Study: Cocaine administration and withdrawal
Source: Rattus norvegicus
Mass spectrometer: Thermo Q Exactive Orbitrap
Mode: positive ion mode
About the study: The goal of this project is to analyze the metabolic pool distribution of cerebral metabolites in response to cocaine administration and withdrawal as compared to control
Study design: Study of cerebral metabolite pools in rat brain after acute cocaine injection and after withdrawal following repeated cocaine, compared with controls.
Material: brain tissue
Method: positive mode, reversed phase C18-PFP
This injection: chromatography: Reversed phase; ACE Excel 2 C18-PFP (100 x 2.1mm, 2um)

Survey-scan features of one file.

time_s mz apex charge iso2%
374 423.0 7.3e4 - -
374 278.9 5.5e4 - -
374 254.2 4.2e4 - -
374 284.8 3.2e4 - -
374 291.0 2.6e4 - -
374 245.1 2.6e4 - -
374 439.1 2.2e4 - -
375 293.0 2.8e4 - -
375 88.2 2.7e4 - -
375 212.0 7.0e4 - -
375 328.7 5.3e4 - -
375 318.8 3.6e4 - -
375 951.9 2.8e4 - -
375 864.2 2.7e4 - -
375 701.7 2.6e4 - -
375 763.3 2.3e4 - -
375 697.3 2.3e4 - -
375 768.3 2.2e4 - -
375 244.1 2.2e4 - -
376 174.1 8.0e4 - -
376 206.0 7.1e4 - -
376 105.1 6.3e4 - -
376 220.0 4.2e4 - -
376 577.1 2.6e4 - -
376 298.7 2.6e4 - -
376 277.0 2.6e4 - -
376 956.9 2.5e4 - -
376 408.8 2.5e4 - -
376 324.9 2.3e4 - -
376 516.1 2.2e4 - -
376 202.0 5.3e4 - -
376 306.9 2.8e4 - -
376 236.1 2.5e4 - -
376 320.0 2.3e4 - -
376 116.2 9.8e4 - -
376 286.8 4.2e4 - -
376 216.2 3.8e4 - -
376 303.9 3.8e4 - -
376 524.3 3.6e4 - -
376 252.1 3.5e4 - -
